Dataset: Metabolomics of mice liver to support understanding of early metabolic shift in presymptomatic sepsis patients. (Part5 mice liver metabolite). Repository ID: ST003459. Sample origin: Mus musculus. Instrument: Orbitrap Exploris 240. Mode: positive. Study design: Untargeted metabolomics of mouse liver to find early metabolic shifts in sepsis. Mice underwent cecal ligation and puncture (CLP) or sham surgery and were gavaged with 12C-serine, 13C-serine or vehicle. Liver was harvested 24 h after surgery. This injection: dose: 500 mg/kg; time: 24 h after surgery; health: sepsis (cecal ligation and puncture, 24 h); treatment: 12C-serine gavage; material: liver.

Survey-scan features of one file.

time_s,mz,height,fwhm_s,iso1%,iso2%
330,267.098,1.2e6,3,-,-
330,252.159,7.2e5,6,16,-
330,432.224,5.8e5,3,19,-
330,288.192,4.9e5,3,-,-
330,120.044,3.9e5,3,-,-
330,274.140,3.6e5,3,-,-
330,133.061,2.9e5,3,-,-
330,320.175,2.9e5,3,-,-
330,296.122,1.9e5,2,-,-
330,487.287,1.9e5,3,-,-
330,289.079,1.6e5,3,-,-
330,310.140,1.6e5,3,-,-
330,130.050,1.3e5,4,-,-
330,88.968,1.3e5,134,-,-
331,157.110,1.2e6,3,-,-
331,664.172,1.2e6,3,25,15
331,132.958,1.0e6,77,-,-
331,274.061,9.6e5,3,12,-
331,401.185,6.1e5,2,-,-
331,215.139,5.5e5,8,13,-
331,219.134,5.4e5,3,-,-
331,459.256,5.4e5,3,-,-
331,156.104,4.7e5,3,-,-
331,137.087,4.2e5,3,-,-
331,303.166,3.2e5,3,-,-
331,439.241,2.5e5,3,39,-
331,354.115,2.4e5,3,-,-
331,667.334,2.3e5,3,-,-
331,325.149,2.0e5,3,-,-
331,362.192,1.9e5,3,-,-
331,595.288,1.5e5,3,-,-
331,554.783,1.4e5,3,55,-
332,274.213,1.1e6,3,-,-
332,187.108,4.1e5,3,-,-
332,126.118,3.9e5,3,-,-
332,231.134,3.8e5,3,-,-
332,175.134,2.7e5,3,-,-
332,543.798,1.8e5,3,42,-
332,195.112,1.3e5,3,-,-
332,360.214,7.7e5,3,39,-
332,104.053,7.3e5,3,-,-
332,276.155,6.1e5,3,-,-
332,529.832,5.1e5,3,42,-
332,298.138,3.8e5,3,-,-
332,265.080,2.9e5,3,-,-
332,544.769,2.8e5,3,-,-
332,567.877,2.7e5,2,75,-
333,307.709,1.2e6,3,29,-
333,334.186,1.1e6,3,16,-
333,251.106,5.7e5,3,-,-
333,667.843,3.4e5,3,69,-
333,171.113,2.2e5,3,-,-
333,100.076,2.1e5,20,-,-
333,280.669,2.0e5,3,-,-
333,389.252,1.7e5,2,-,-
334,373.281,1.5e6,3,20,-
334,233.150,1.0e6,3,11,-
334,421.256,3.7e5,3,27,-
334,209.102,3.5e5,4,-,-
334,331.234,2.8e5,3,-,-
334,474.304,1.7e5,3,-,-
334,498.248,1.6e5,5,44,-
334,317.182,1.4e5,3,-,-
334,134.081,1.4e5,3,-,-
334,246.145,1.3e5,4,-,-
334,188.068,1.5e6,3,-,-
334,149.060,1.1e6,3,-,-
334,369.175,8.4e5,3,-,-
334,266.011,7.3e5,3,12,11
334,131.049,7.0e5,3,-,-
334,375.224,5.9e5,3,-,-
334,385.085,4.4e5,3,-,-
334,487.257,4.3e5,4,46,-
334,352.214,3.2e5,3,27,-
334,103.054,3.1e5,3,-,-
334,542.276,1.7e5,4,62,-
334,577.308,1.6e5,3,-,-
334,107.049,1.4e5,3,-,-
334,167.083,1.3e5,3,-,-
335,349.154,4.8e5,3,-,-
335,437.214,4.3e5,3,51,-
335,373.256,2.9e5,3,-,-
335,485.308,2.8e5,3,29,-
335,208.133,2.4e5,6,-,-
335,637.679,1.8e5,3,-,-
335,150.058,1.7e5,3,-,-
335,247.111,1.4e5,10,-,-
335,434.579,1.3e5,3,-,-
336,384.772,2.0e5,3,-,-
336,429.744,1.4e5,2,-,-
336,361.208,1.3e5,3,-,-
336,643.391,9.2e5,3,73,-
336,429.263,6.1e5,3,69,-
336,300.217,2.3e5,2,-,-
336,542.330,2.2e5,3,-,-
336,417.246,1.6e5,3,-,-
336,555.307,1.6e5,3,-,-
337,288.192,1.2e6,3,13,-
337,232.154,6.5e5,3,-,-
337,213.160,3.3e5,3,-,-
